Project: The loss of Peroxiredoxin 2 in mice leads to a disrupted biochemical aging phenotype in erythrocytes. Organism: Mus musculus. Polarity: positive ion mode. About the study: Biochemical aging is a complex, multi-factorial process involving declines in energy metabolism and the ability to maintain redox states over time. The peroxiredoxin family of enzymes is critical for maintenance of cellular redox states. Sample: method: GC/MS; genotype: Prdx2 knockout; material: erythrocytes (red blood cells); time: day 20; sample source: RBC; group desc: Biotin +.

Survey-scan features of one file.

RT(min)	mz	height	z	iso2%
13.37	69.1	9.0e4	-	-
13.37	77.1	8.8e4	-	-
13.37	326.8	8.1e4	-	-
13.37	129.0	7.3e4	-	-
13.37	71.3	5.8e4	-	-
13.38	205.5	8.6e4	-	-
13.38	57.1	7.6e4	-	-
13.38	204.7	6.2e4	-	-
13.38	129.5	5.7e4	-	-
13.38	267.2	5.8e4	-	-
13.39	206.5	1.7e5	-	-
13.39	96.0	1.1e5	-	-
13.39	59.0	6.2e4	-	-
13.39	205.1	5.7e4	-	-
13.41	72.6	2.0e5	-	-
13.41	327.1	5.8e4	1	-
13.41	325.0	7.5e4	-	-
13.41	71.2	7.3e4	-	-
13.42	341.1	1.2e5	-	-
13.43	119.2	6.6e4	-	-
13.44	148.0	7.7e4	-	-
13.44	70.5	6.5e4	-	-
13.44	221.2	9.3e4	-	-
13.44	92.8	8.1e4	-	-
13.44	117.1	7.1e4	-	-
13.45	282.1	9.9e4	-	-
13.45	146.4	7.4e4	-	-
13.46	55.1	6.6e4	-	-
13.46	96.2	9.2e4	-	-
13.46	95.2	5.7e4	-	-
13.47	133.0	1.1e5	-	-
13.48	206.3	1.3e5	-	-
13.49	77.0	7.8e4	-	-
13.51	96.1	1.1e5	-	-
13.52	311.4	6.2e4	-	-
13.52	93.1	7.2e4	-	-
13.53	206.0	9.4e4	-	-
13.53	76.1	5.9e4	-	-
13.53	342.1	6.2e4	-	-
13.54	191.1	1.3e5	-	-
13.54	280.8	1.4e5	-	-
13.55	327.2	6.4e4	-	-
13.56	206.4	2.3e5	-	-
13.56	133.1	1.2e5	-	-
13.56	148.1	9.1e4	-	-
13.56	131.1	8.5e4	-	-
13.57	267.2	7.6e4	-	-
13.57	69.1	6.3e4	-	-
13.59	205.6	7.0e4	-	-
13.59	221.2	1.8e5	-	-
13.59	356.2	8.7e4	-	-
13.59	429.1	6.1e4	-	-
13.59	355.3	5.7e4	-	-
13.59	283.1	6.7e4	-	-
13.61	203.2	8.8e4	-	-
13.61	205.1	8.7e4	-	-
13.62	191.0	8.4e4	-	-
13.62	299.2	8.3e4	-	-
13.63	342.1	5.9e4	-	-
13.63	93.1	5.8e4	-	-
13.63	55.1	7.7e4	-	-
13.63	129.1	6.3e4	-	-
13.65	206.1	1.4e5	-	-
13.67	96.5	7.6e4	-	-
13.67	146.4	7.4e4	-	-
13.67	309.5	6.0e4	-	-
13.68	221.2	6.3e4	-	-
13.68	193.1	9.5e4	-	-
13.69	377.2	7.3e4	-	-
13.69	378.1	6.2e4	-	-
13.69	429.1	6.1e4	-	-
13.69	172.1	6.1e4	-	-
13.69	315.2	9.0e4	1	-
13.69	355.2	7.2e4	-	-
13.70	205.6	9.4e4	-	-
13.71	71.1	6.7e4	-	-
13.71	205.1	5.7e4	-	-
13.71	341.1	1.4e5	-	-
13.71	72.4	1.2e5	-	-
13.72	131.1	7.2e4	-	-
13.72	146.4	6.6e4	-	-
13.72	69.0	5.8e4	-	-
13.73	327.1	8.1e4	-	-
13.73	57.1	6.3e4	-	-
13.73	95.1	6.0e4	-	-
13.74	193.1	7.9e4	-	-
13.74	309.2	6.9e4	-	-
13.75	95.4	9.6e4	-	-
13.75	311.3	8.9e4	-	-
13.75	77.0	7.3e4	-	-
13.75	72.0	5.7e4	-	-
13.76	133.1	1.1e5	1	-
13.77	206.1	1.4e5	-	-
13.77	96.1	1.2e5	-	-
13.77	190.8	1.1e5	-	-
13.78	193.1	1.1e5	-	-
13.78	148.1	8.2e4	-	-
13.78	128.9	6.4e4	-	-
13.79	280.8	1.6e5	-	-
13.79	221.2	8.0e4	-	-
